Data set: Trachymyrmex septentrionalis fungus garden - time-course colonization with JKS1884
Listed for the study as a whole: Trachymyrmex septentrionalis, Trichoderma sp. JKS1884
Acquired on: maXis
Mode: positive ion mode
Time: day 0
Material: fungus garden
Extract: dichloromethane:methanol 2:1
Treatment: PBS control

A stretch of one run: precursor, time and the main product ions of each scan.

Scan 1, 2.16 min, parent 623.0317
m/e | abundance
:--- | :---
540.005 | 100
623.032 | 87
477.988 | 38
558.017 | 31
475.992 | 24
393.969 | 22
455.987 | 21
415.972 | 14
413.977 | 14
331.954 | 11
541.009 | 11
351.961 | 8
289.943 | 7
457.983 | 7
559.018 | 5
287.946 | 5
333.949 | 5
353.955 | 4

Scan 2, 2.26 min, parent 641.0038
m/e | abundance
:--- | :---
602.022 | 100
603.021 | 20
377.080 | 8
116.079 | 6
212.121 | 6
638.330 | 6
279.129 | 6
542.018 | 6
358.035 | 6
244.891 | 6
262.137 | 6
582.001 | 6
458.185 | 6
446.075 | 5
522.155 | 5
213.112 | 5
195.095 | 5
314.095 | 5

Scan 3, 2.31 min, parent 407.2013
m/e | abundance
:--- | :---
248.113 | 100
130.090 | 62
230.102 | 32
244.117 | 22
249.119 | 17
243.167 | 8
202.102 | 7
230.139 | 7
289.072 | 7
323.199 | 6
362.138 | 6
225.102 | 6
196.125 | 6
132.106 | 5
302.101 | 5
115.044 | 5
405.156 | 5
134.967 | 5

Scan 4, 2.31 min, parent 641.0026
m/e | abundance
:--- | :---
602.025 | 100
641.002 | 31
603.032 | 20
301.071 | 14
622.029 | 11
582.000 | 11
622.064 | 10
365.142 | 9
579.948 | 7
383.109 | 7
199.184 | 7
156.076 | 7
309.119 | 7
318.982 | 7
161.104 | 6
400.175 | 6
285.087 | 6
266.922 | 6

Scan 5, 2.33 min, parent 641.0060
m/e | abundance
:--- | :---
602.020 | 100
213.124 | 21
641.001 | 21
581.999 | 16
603.030 | 16
397.162 | 12
365.181 | 11
540.003 | 11
321.129 | 10
301.071 | 9
368.121 | 9
111.052 | 8
298.067 | 8
378.199 | 8
245.191 | 8
367.193 | 8
479.947 | 8
339.140 | 7

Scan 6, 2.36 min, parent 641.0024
m/e | abundance
:--- | :---
602.023 | 100
301.072 | 21
640.997 | 14
631.021 | 14
363.194 | 13
540.015 | 11
470.068 | 10
603.016 | 10
169.100 | 10
263.138 | 10
257.137 | 9
199.147 | 9
623.075 | 9
123.996 | 8
294.120 | 8
290.975 | 8
385.156 | 7
568.233 | 7

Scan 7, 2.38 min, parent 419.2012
m/e | abundance
:--- | :---
276.144 | 100
133.052 | 65
258.134 | 19
144.104 | 17
110.075 | 12
258.090 | 11
277.150 | 10
102.059 | 9
115.042 | 8
218.080 | 7
240.121 | 6
401.178 | 6
140.074 | 5
230.144 | 5
314.117 | 5
98.098 | 5
155.079 | 5
260.186 | 4

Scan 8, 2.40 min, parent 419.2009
m/e | abundance
:--- | :---
133.054 | 100
276.144 | 70
144.108 | 15
258.135 | 10
140.073 | 10
201.124 | 8
145.109 | 7
116.074 | 7
128.074 | 6
187.074 | 6
199.049 | 5
240.131 | 5
98.103 | 5
173.130 | 5
192.071 | 5
241.156 | 5
216.129 | 5
108.085 | 4

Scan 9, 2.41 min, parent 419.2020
m/e | abundance
:--- | :---
276.145 | 100
133.052 | 92
128.076 | 36
258.136 | 35
134.060 | 14
144.101 | 11
230.141 | 11
277.147 | 10
208.060 | 9
140.071 | 8
171.117 | 7
187.074 | 7
209.113 | 7
156.088 | 6
259.141 | 6
139.096 | 6
98.066 | 6
202.120 | 6

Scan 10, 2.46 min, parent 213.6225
m/e | abundance
:--- | :---
110.076 | 100
185.074 | 36
130.092 | 32
135.088 | 13
166.069 | 13
122.075 | 11
109.061 | 8
192.103 | 8
131.091 | 8
179.099 | 8
156.078 | 7
149.077 | 7
120.986 | 7
195.113 | 7
141.143 | 6
175.080 | 6
124.091 | 6
149.102 | 6

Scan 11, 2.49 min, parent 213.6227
m/e | abundance
:--- | :---
110.077 | 100
185.073 | 22
130.090 | 22
111.082 | 19
150.065 | 8
146.074 | 8
149.100 | 8
95.068 | 7
188.983 | 7
178.145 | 7
197.129 | 7
186.106 | 7
151.075 | 7
187.130 | 7
110.056 | 6
167.030 | 6
147.117 | 6
178.080 | 6

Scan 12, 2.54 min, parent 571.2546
m/e | abundance
:--- | :---
301.072 | 100
293.173 | 57
302.081 | 12
303.074 | 9
245.185 | 7
213.122 | 6
291.161 | 5
279.087 | 5
291.110 | 5
276.143 | 5
262.102 | 4
295.149 | 4
294.176 | 4
295.101 | 4
215.140 | 4
308.100 | 4
130.085 | 4
293.113 | 4

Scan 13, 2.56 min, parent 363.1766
m/e | abundance
:--- | :---
204.088 | 100
186.079 | 67
188.092 | 47
174.077 | 47
132.085 | 30
158.087 | 24
130.054 | 23
214.075 | 22
178.090 | 22
157.105 | 22
168.073 | 21
176.090 | 21
136.079 | 20
140.070 | 17
116.075 | 14
301.069 | 14
348.155 | 13
205.089 | 12

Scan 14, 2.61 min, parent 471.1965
m/e | abundance
:--- | :---
194.082 | 100
312.109 | 45
148.078 | 41
213.123 | 36
227.101 | 20
183.152 | 19
313.116 | 14
200.057 | 14
294.097 | 13
136.081 | 11
147.082 | 11
132.106 | 11
169.075 | 11
184.075 | 9
281.146 | 9
133.051 | 8
170.059 | 8
232.121 | 8

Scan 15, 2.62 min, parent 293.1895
m/e | abundance
:--- | :---
202.109 | 100
102.097 | 35
145.053 | 28
123.121 | 26
203.109 | 12
136.078 | 7
228.124 | 7
291.155 | 6
128.112 | 5
193.134 | 4
284.186 | 4
223.050 | 4
216.128 | 3
145.104 | 3
180.103 | 3
133.109 | 3
99.049 | 3
140.147 | 3

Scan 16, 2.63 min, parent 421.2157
m/e | abundance
:--- | :---
133.053 | 100
276.143 | 100
258.133 | 21
144.105 | 21
262.128 | 16
98.103 | 14
277.146 | 11
213.126 | 9
136.081 | 8
243.170 | 7
224.051 | 6
263.132 | 6
240.125 | 6
419.169 | 6
156.030 | 5
244.118 | 5
220.100 | 5
161.047 | 5

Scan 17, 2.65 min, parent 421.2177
m/e | abundance
:--- | :---
276.144 | 100
133.054 | 80
262.129 | 59
144.107 | 56
258.132 | 24
98.101 | 12
277.146 | 12
209.130 | 11
220.096 | 10
244.116 | 9
120.086 | 9
421.217 | 8
134.056 | 8
243.173 | 8
419.176 | 5
263.130 | 5
259.129 | 5
247.086 | 5

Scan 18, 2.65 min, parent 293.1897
m/e | abundance
:--- | :---
202.109 | 100
102.095 | 40
123.120 | 30
136.078 | 20
145.051 | 19
203.111 | 14
228.125 | 13
284.188 | 7
159.113 | 7
103.103 | 6
163.083 | 5
193.150 | 5
213.125 | 5
151.116 | 5
193.035 | 5
124.122 | 5
135.046 | 5
203.023 | 5

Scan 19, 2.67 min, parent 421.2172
m/e | abundance
:--- | :---
133.053 | 100
276.144 | 88
262.130 | 60
144.105 | 48
258.133 | 24
98.103 | 14
277.149 | 13
244.119 | 11
263.134 | 11
243.169 | 7
136.080 | 6
145.108 | 5
209.128 | 5
161.045 | 5
224.057 | 4
119.041 | 4
245.122 | 4
134.056 | 4

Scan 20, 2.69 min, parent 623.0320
m/e | abundance
:--- | :---
623.032 | 100
540.006 | 97
477.989 | 37
558.017 | 34
393.971 | 23
475.994 | 23
455.987 | 21
413.976 | 15
331.953 | 13
541.008 | 12
415.973 | 12
351.961 | 9
289.944 | 7
457.983 | 6
559.023 | 5
287.947 | 5
373.962 | 4
478.986 | 4

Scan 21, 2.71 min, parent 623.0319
m/e | abundance
:--- | :---
540.005 | 100
623.032 | 98
477.989 | 44
558.016 | 33
475.993 | 23
393.970 | 22
455.986 | 20
415.971 | 15
413.976 | 13
331.952 | 13
541.009 | 13
351.960 | 9
457.982 | 7
289.943 | 6
287.947 | 5
353.954 | 5
478.986 | 5
291.937 | 4

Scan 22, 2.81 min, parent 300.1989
m/e | abundance
:--- | :---
144.105 | 100
202.108 | 28
216.124 | 25
245.150 | 10
145.052 | 7
162.079 | 7
159.067 | 5
217.127 | 4
143.097 | 4
116.112 | 3
169.099 | 3
201.126 | 3
227.140 | 3
140.147 | 3
228.143 | 3
209.124 | 3
175.117 | 3
176.091 | 3

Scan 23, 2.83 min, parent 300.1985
m/e | abundance
:--- | :---
202.108 | 100
143.122 | 75
216.124 | 64
144.104 | 48
245.152 | 31
123.122 | 26
227.137 | 25
116.110 | 22
142.123 | 18
189.123 | 15
217.124 | 15
159.069 | 14
231.056 | 12
144.068 | 11
145.051 | 11
171.115 | 11
169.097 | 10
162.077 | 10

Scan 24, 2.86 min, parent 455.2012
m/e | abundance
:--- | :---
262.130 | 100
133.053 | 46
144.104 | 26
244.120 | 24
263.135 | 14
239.093 | 9
228.133 | 9
98.102 | 8
216.124 | 8
178.088 | 8
179.028 | 7
145.105 | 7
310.122 | 6
134.057 | 6
130.089 | 6
117.107 | 5
115.044 | 5
293.121 | 4

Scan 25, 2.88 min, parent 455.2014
m/e | abundance
:--- | :---
262.128 | 100
133.054 | 55
144.105 | 30
244.117 | 21
263.131 | 19
178.089 | 12
215.140 | 12
228.139 | 9
239.089 | 6
245.121 | 5
130.092 | 5
277.158 | 5
132.084 | 4
145.112 | 4
117.110 | 4
455.199 | 4
115.041 | 4
98.102 | 3

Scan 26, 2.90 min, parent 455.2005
m/e | abundance
:--- | :---
262.128 | 100
178.089 | 44
133.053 | 43
244.116 | 36
239.089 | 24
144.106 | 16
229.120 | 13
228.141 | 11
136.078 | 10
215.142 | 10
98.100 | 10
216.126 | 9
132.083 | 9
145.106 | 8
263.138 | 7
245.116 | 7
242.159 | 7
243.134 | 7

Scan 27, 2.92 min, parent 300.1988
m/e | abundance
:--- | :---
202.108 | 100
216.125 | 69
102.097 | 47
123.121 | 38
159.068 | 29
145.053 | 20
245.151 | 14
203.112 | 13
239.088 | 11
227.138 | 10
193.141 | 9
217.126 | 8
256.189 | 7
242.139 | 6
143.119 | 6
228.124 | 5
129.106 | 5
115.044 | 5

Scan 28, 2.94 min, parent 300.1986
m/e | abundance
:--- | :---
202.108 | 100
216.124 | 52
102.098 | 44
123.121 | 35
145.052 | 18
217.127 | 15
115.045 | 13
143.121 | 13
203.114 | 9
159.067 | 9
239.090 | 7
245.148 | 6
140.076 | 5
227.141 | 4
131.088 | 4
189.124 | 4
142.123 | 4
187.148 | 4

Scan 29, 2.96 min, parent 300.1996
m/e | abundance
:--- | :---
202.109 | 100
123.122 | 48
216.124 | 45
102.096 | 39
143.122 | 28
145.053 | 21
159.069 | 21
203.112 | 12
99.049 | 9
176.093 | 8
171.118 | 7
132.104 | 6
245.151 | 6
115.043 | 5
203.141 | 5
124.125 | 4
193.139 | 4
175.117 | 4

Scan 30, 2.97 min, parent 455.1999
m/e | abundance
:--- | :---
262.128 | 100
144.104 | 66
178.087 | 20
228.134 | 19
291.163 | 16
244.120 | 14
263.125 | 13
132.084 | 13
453.207 | 12
183.112 | 12
116.078 | 12
307.053 | 12
119.039 | 11
215.143 | 11
235.112 | 11
243.132 | 11
214.093 | 10
247.071 | 10

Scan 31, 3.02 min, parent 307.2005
m/e | abundance
:--- | :---
114.132 | 100
185.133 | 16
136.082 | 11
175.115 | 10
203.144 | 8
145.068 | 8
153.075 | 8
155.084 | 7
163.114 | 7
191.111 | 7
247.113 | 7
144.094 | 6
147.117 | 6
136.055 | 6
179.111 | 6
260.152 | 6
194.121 | 6
243.050 | 6

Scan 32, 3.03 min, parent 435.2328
m/e | abundance
:--- | :---
276.145 | 100
133.053 | 99
258.134 | 19
277.148 | 16
144.106 | 13
98.101 | 10
134.057 | 8
234.111 | 4
257.187 | 4
115.044 | 4
259.137 | 3
240.129 | 3
161.046 | 3
191.120 | 2
183.192 | 2
155.121 | 2
230.141 | 2

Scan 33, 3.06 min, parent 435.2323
m/e | abundance
:--- | :---
133.053 | 100
276.145 | 80
132.069 | 19
258.136 | 16
277.142 | 12
144.103 | 10
245.149 | 10
201.126 | 7
257.187 | 6
234.109 | 5
178.051 | 5
259.142 | 5
134.056 | 4
299.125 | 4
435.229 | 4
433.183 | 3
227.144 | 3
115.044 | 3

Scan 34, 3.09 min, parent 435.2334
m/e | abundance
:--- | :---
276.145 | 100
133.053 | 88
258.135 | 25
132.069 | 21
277.150 | 15
144.106 | 14
98.102 | 10
245.149 | 10
134.054 | 5
240.124 | 5
234.112 | 4
435.239 | 4
257.184 | 4
115.044 | 4
230.137 | 3
227.142 | 3
199.143 | 2

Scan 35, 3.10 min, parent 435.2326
m/e | abundance
:--- | :---
133.053 | 100
276.144 | 86
258.134 | 26
144.104 | 12
277.147 | 12
98.102 | 10
132.069 | 8
134.055 | 6
230.139 | 5
257.185 | 5
259.137 | 4
115.043 | 4
161.048 | 4
435.231 | 3
245.148 | 2
240.125 | 2
145.108 | 2
183.189 | 2

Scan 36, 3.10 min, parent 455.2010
m/e | abundance
:--- | :---
178.088 | 100
296.112 | 81
132.085 | 60
278.101 | 16
297.117 | 11
120.086 | 10
179.090 | 10
200.141 | 8
133.088 | 7
298.120 | 6
291.171 | 4
105.077 | 3
250.109 | 3
201.126 | 3
130.069 | 3
455.204 | 2
228.134 | 2
119.038 | 2

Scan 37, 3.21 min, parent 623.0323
m/e | abundance
:--- | :---
540.006 | 100
623.032 | 95
477.988 | 37
558.016 | 33
393.969 | 24
475.993 | 23
455.988 | 21
413.976 | 15
415.972 | 14
331.953 | 12
541.009 | 10
351.960 | 9
457.983 | 6
289.943 | 6
353.954 | 5
290.928 | 5
287.948 | 5
478.987 | 4

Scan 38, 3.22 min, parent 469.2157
m/e | abundance
:--- | :---
242.150 | 100
276.143 | 60
133.052 | 57
258.134 | 39
229.155 | 39
214.158 | 31
116.078 | 29
197.131 | 23
144.105 | 21
243.155 | 17
355.231 | 13
467.221 | 13
136.078 | 10
184.073 | 9
231.144 | 9
98.096 | 9
215.153 | 8
277.163 | 8

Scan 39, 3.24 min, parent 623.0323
m/e | abundance
:--- | :---
540.006 | 100
623.032 | 97
477.989 | 37
558.016 | 33
475.993 | 21
393.969 | 20
455.987 | 19
415.971 | 14
413.976 | 14
541.009 | 13
331.953 | 10
351.958 | 8
289.944 | 6
457.981 | 5
478.987 | 4
269.938 | 4
559.019 | 4
395.968 | 4

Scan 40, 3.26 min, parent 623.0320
m/e | abundance
:--- | :---
540.006 | 100
623.032 | 97
477.989 | 40
558.016 | 36
475.993 | 26
393.971 | 23
455.987 | 22
413.977 | 15
331.954 | 13
415.974 | 13
541.008 | 11
351.960 | 10
457.983 | 7
289.943 | 7
395.967 | 6
353.955 | 6
478.984 | 5
291.940 | 5

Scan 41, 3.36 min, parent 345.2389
m/e | abundance
:--- | :---
114.132 | 100
233.166 | 28
120.085 | 22
185.105 | 18
175.120 | 18
261.160 | 16
288.204 | 14
115.135 | 13
271.177 | 7
173.129 | 5
146.120 | 5
234.173 | 5
186.107 | 4
262.163 | 4
239.146 | 4
255.133 | 4
114.098 | 4
176.127 | 4

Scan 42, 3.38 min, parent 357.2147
m/e | abundance
:--- | :---
216.124 | 100
202.107 | 63
115.043 | 39
159.072 | 19
324.215 | 17
176.097 | 16
187.148 | 13
99.049 | 12
217.123 | 11
199.182 | 9
209.127 | 8
197.123 | 8
273.141 | 8
169.107 | 8
279.143 | 7
126.106 | 7
159.119 | 7
199.142 | 7

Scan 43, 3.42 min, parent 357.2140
m/e | abundance
:--- | :---
216.126 | 100
202.108 | 67
159.069 | 25
145.054 | 21
102.097 | 17
217.127 | 13
147.052 | 11
225.165 | 11
123.117 | 11
242.143 | 10
199.182 | 10
271.174 | 9
199.144 | 9
225.130 | 9
319.221 | 8
119.089 | 8
203.114 | 8
301.180 | 8

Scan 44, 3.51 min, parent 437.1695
m/e | abundance
:--- | :---
378.097 | 100
420.142 | 31
379.101 | 23
366.095 | 9
349.070 | 8
437.172 | 7
348.089 | 7
367.081 | 7
421.143 | 6
316.058 | 4
346.074 | 3
319.065 | 3
435.176 | 3
318.049 | 2
291.067 | 2
363.065 | 2
323.093 | 2
350.074 | 2

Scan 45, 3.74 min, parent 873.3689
m/e | abundance
:--- | :---
463.183 | 100
464.186 | 24
433.171 | 22
434.174 | 5
465.187 | 5

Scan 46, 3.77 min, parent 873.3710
m/e | abundance
:--- | :---
463.183 | 100
464.187 | 21
433.169 | 20
434.172 | 6
465.192 | 4
425.186 | 3
666.151 | 3
435.186 | 3
99.047 | 3
134.063 | 3
476.532 | 2
441.205 | 2
233.122 | 2
489.183 | 2
324.096 | 2
422.184 | 2
491.116 | 2
244.136 | 2

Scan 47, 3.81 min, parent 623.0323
m/e | abundance
:--- | :---
623.031 | 100
540.005 | 91
477.988 | 35
558.015 | 34
475.992 | 21
393.970 | 18
455.986 | 18
415.972 | 14
413.977 | 14
541.009 | 11
331.954 | 8
351.959 | 7
289.942 | 6
457.981 | 5
373.963 | 4
559.020 | 4
287.946 | 4
291.939 | 4

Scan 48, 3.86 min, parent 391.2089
m/e | abundance
:--- | :---
391.208 | 100
234.113 | 40
389.191 | 39
178.052 | 28
232.095 | 25
166.052 | 25
233.103 | 11
149.025 | 9
145.105 | 8
135.120 | 7
271.212 | 6
373.058 | 6
222.042 | 5
284.178 | 5
187.110 | 5
120.085 | 5
253.200 | 5
278.099 | 5

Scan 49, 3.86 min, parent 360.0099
m/e | abundance
:--- | :---
283.167 | 100
297.148 | 97
298.150 | 33
203.107 | 32
265.163 | 20
342.170 | 18
314.168 | 16
233.168 | 15
315.173 | 15
343.193 | 15
251.140 | 14
225.138 | 14
105.077 | 13
143.053 | 12
151.115 | 12
279.136 | 12
325.136 | 11
223.151 | 11

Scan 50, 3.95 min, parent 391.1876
m/e | abundance
:--- | :---
232.097 | 100
178.052 | 83
234.114 | 77
222.039 | 44
166.053 | 41
389.189 | 35
389.248 | 26
278.099 | 21
204.032 | 18
235.118 | 14
192.068 | 14
233.100 | 13
164.041 | 12
250.108 | 12
179.054 | 12
149.025 | 11
165.019 | 11
206.045 | 8

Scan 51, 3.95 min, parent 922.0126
m/e | abundance
:--- | :---
922.016 | 100
919.382 | 16
767.320 | 7
920.390 | 6
503.178 | 5
287.051 | 5
622.033 | 4
304.117 | 4
918.363 | 4
789.996 | 4
303.125 | 4
621.682 | 4
513.277 | 4
147.127 | 4
234.108 | 4
677.959 | 3
882.599 | 3
289.196 | 3

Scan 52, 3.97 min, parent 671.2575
m/e | abundance
:--- | :---
671.260 | 100
177.056 | 7
159.116 | 5
389.190 | 5
217.080 | 4
437.157 | 4
333.171 | 4
323.186 | 4
641.256 | 4
391.199 | 4
163.049 | 4
653.264 | 4
265.097 | 4
415.176 | 4
318.169 | 3
656.255 | 3
626.209 | 3
375.214 | 3

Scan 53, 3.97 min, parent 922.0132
m/e | abundance
:--- | :---
922.015 | 100
919.383 | 15
303.125 | 13
767.321 | 12
768.342 | 8
920.383 | 8
503.166 | 5
417.192 | 4
403.178 | 4
287.138 | 4
193.123 | 4
391.209 | 3
380.165 | 3
177.136 | 3
402.169 | 3
665.207 | 3
177.055 | 3
866.833 | 3

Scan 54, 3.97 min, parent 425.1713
m/e | abundance
:--- | :---
266.081 | 100
267.083 | 13
202.110 | 11
178.051 | 10
222.040 | 7
220.072 | 6
250.102 | 6
264.065 | 6
249.081 | 6
147.048 | 6
173.132 | 5
268.097 | 5
147.118 | 5
423.191 | 5
133.102 | 5
273.192 | 4
285.181 | 4
324.213 | 4

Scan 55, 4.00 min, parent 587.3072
m/e | abundance
:--- | :---
213.125 | 100
234.114 | 87
262.107 | 33
232.098 | 14
235.111 | 14
214.129 | 12
558.026 | 12
116.074 | 10
178.056 | 7
239.092 | 7
475.989 | 6
283.162 | 6
375.199 | 5
277.177 | 5
263.107 | 5
387.174 | 5
258.108 | 4
193.134 | 4

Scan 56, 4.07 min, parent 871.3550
m/e | abundance
:--- | :---
871.352 | 100
177.056 | 6
448.228 | 3
247.132 | 3
869.346 | 2
291.128 | 2
644.004 | 2
440.185 | 1
325.106 | 1
122.069 | 1
248.122 | 1
265.153 | 1
168.187 | 1
856.324 | 1
262.124 | 1
343.172 | 1
147.047 | 1
247.088 | 1

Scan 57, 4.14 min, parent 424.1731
m/e | abundance
:--- | :---
424.171 | 100
177.056 | 64
147.048 | 58
202.109 | 34
145.032 | 24
323.091 | 18
351.087 | 12
223.142 | 12
148.052 | 11
133.107 | 11
352.091 | 10
137.058 | 9
422.168 | 9
178.054 | 9
111.084 | 9
267.094 | 8
113.102 | 8
324.224 | 8

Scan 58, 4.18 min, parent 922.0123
m/e | abundance
:--- | :---
922.014 | 100
303.120 | 87
644.010 | 27
177.065 | 9
304.124 | 8
919.354 | 6
454.948 | 6
918.373 | 5
599.237 | 5
645.273 | 5
321.138 | 5
439.178 | 4
261.127 | 4
263.103 | 4
209.057 | 4
334.103 | 4
561.214 | 4
789.975 | 4

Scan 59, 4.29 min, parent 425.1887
m/e | abundance
:--- | :---
177.057 | 100
147.047 | 56
145.031 | 35
325.106 | 28
351.085 | 28
307.095 | 12
117.038 | 10
178.057 | 10
235.142 | 8
293.085 | 8
201.058 | 8
148.052 | 8
268.095 | 8
115.092 | 6
218.114 | 5
163.042 | 5
326.111 | 4
265.089 | 4

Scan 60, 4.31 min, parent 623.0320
m/e | abundance
:--- | :---
540.006 | 100
623.032 | 87
477.988 | 37
558.017 | 31
475.994 | 23
393.970 | 20
455.986 | 19
413.976 | 14
415.972 | 13
331.954 | 12
541.009 | 12
351.960 | 9
289.944 | 7
457.981 | 6
395.968 | 6
353.955 | 5
269.937 | 5
478.985 | 5

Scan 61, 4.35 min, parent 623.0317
m/e | abundance
:--- | :---
623.032 | 100
540.006 | 98
477.988 | 38
558.016 | 34
475.993 | 21
393.969 | 21
455.988 | 19
413.975 | 13
415.972 | 13
331.953 | 11
541.006 | 11
351.960 | 8
289.942 | 7
353.956 | 6
457.983 | 5
478.989 | 5
287.947 | 4

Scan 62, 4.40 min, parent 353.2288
m/e | abundance
:--- | :---
353.227 | 100
121.106 | 22
243.177 | 21
131.089 | 19
275.200 | 18
229.074 | 15
288.201 | 15
139.081 | 15
303.194 | 12
239.188 | 11
173.096 | 11
119.092 | 11
161.136 | 11
247.932 | 10
135.119 | 10
145.108 | 10
192.102 | 10
212.152 | 10

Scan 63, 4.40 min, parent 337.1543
m/e | abundance
:--- | :---
177.057 | 100
145.032 | 72
144.084 | 11
178.061 | 11
117.038 | 10
146.036 | 8
149.064 | 8
145.106 | 4
135.049 | 4
173.133 | 2
147.119 | 2
243.140 | 2
163.122 | 2
186.055 | 2

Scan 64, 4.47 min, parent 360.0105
m/e | abundance
:--- | :---
225.116 | 100
274.225 | 71
341.199 | 71
191.054 | 62
273.986 | 62
130.097 | 60
147.125 | 59
337.077 | 59
167.078 | 57
177.051 | 57
189.172 | 57
201.131 | 56
102.063 | 55
143.091 | 53
171.080 | 51
327.189 | 51
263.200 | 50
222.046 | 50

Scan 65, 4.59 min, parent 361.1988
m/e | abundance
:--- | :---
361.196 | 100
225.115 | 16
201.095 | 6
247.094 | 6
217.084 | 6
188.081 | 5
209.122 | 5
159.088 | 5
134.108 | 4
167.106 | 4
205.158 | 4
359.223 | 4
189.089 | 4
207.980 | 4
111.023 | 4
201.164 | 4
283.169 | 4
145.094 | 4

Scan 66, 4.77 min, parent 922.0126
m/e | abundance
:--- | :---
922.011 | 100
147.047 | 13
177.059 | 9
287.051 | 9
301.130 | 7
199.130 | 6
317.171 | 6
789.990 | 6
121.035 | 6
535.306 | 5
259.097 | 5
347.151 | 5
287.077 | 5
445.146 | 5
550.264 | 5
518.052 | 5
429.713 | 4
203.110 | 4

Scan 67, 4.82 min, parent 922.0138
m/e | abundance
:--- | :---
922.017 | 100
147.047 | 14
302.129 | 5
131.121 | 5
789.989 | 5
229.076 | 4
387.212 | 4
281.088 | 4
124.046 | 4
214.060 | 4
579.082 | 4
351.090 | 4
489.203 | 4
661.050 | 4
488.145 | 4
138.070 | 3
324.111 | 3
703.122 | 3

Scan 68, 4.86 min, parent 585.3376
m/e | abundance
:--- | :---
216.124 | 100
371.221 | 18
202.109 | 16
123.120 | 13
177.057 | 12
159.066 | 10
558.018 | 10
324.216 | 8
217.127 | 8
115.043 | 7
99.051 | 5
372.221 | 5
176.095 | 5
367.247 | 5
125.997 | 4
559.015 | 4
242.148 | 4
95.094 | 4

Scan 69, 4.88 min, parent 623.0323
m/e | abundance
:--- | :---
540.005 | 100
623.032 | 100
477.989 | 37
558.017 | 32
475.992 | 23
393.970 | 19
455.988 | 17
413.976 | 14
331.954 | 13
415.971 | 13
541.008 | 12
351.959 | 7
457.983 | 6
478.988 | 4
289.945 | 4
287.948 | 4
333.950 | 4

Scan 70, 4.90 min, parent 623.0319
m/e | abundance
:--- | :---
540.006 | 100
623.032 | 91
477.989 | 36
558.017 | 33
393.971 | 21
475.993 | 19
455.987 | 18
415.971 | 15
413.976 | 13
331.953 | 12
541.008 | 10
351.960 | 7
457.983 | 7
289.942 | 6
478.988 | 5
353.956 | 5
287.947 | 4
333.949 | 4

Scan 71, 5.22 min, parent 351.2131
m/e | abundance
:--- | :---
351.212 | 100
211.095 | 19
263.081 | 9
245.071 | 4
191.038 | 3
246.075 | 3
209.046 | 3
110.099 | 2
201.167 | 2
107.095 | 2
271.938 | 2
117.068 | 2
219.141 | 2
239.097 | 2
230.135 | 2
251.090 | 2
204.061 | 2
237.060 | 2

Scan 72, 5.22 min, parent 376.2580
m/e | abundance
:--- | :---
376.257 | 100
302.186 | 38
292.200 | 31
209.130 | 24
293.185 | 21
275.175 | 12
218.129 | 10
208.146 | 6
303.189 | 6
358.251 | 4
210.129 | 3
294.190 | 3
125.075 | 3
219.115 | 3
274.192 | 2
126.060 | 2
219.135 | 2
343.222 | 1

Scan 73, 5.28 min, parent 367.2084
m/e | abundance
:--- | :---
207.100 | 100
208.103 | 16
279.118 | 11
333.203 | 9
224.129 | 9
233.115 | 8
221.114 | 7
205.120 | 7
246.123 | 5
170.122 | 5
242.136 | 4
317.206 | 4
154.125 | 3
261.108 | 3
196.133 | 3
245.108 | 2
219.095 | 2
208.144 | 2

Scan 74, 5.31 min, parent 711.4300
m/e | abundance
:--- | :---
207.101 | 100
367.212 | 57
333.200 | 28
221.116 | 19
283.084 | 19
279.118 | 14
383.169 | 14
398.247 | 13
368.214 | 11
368.240 | 9
207.073 | 9
336.218 | 9
384.178 | 9
261.106 | 8
365.172 | 8
349.193 | 8
193.081 | 7
196.103 | 7
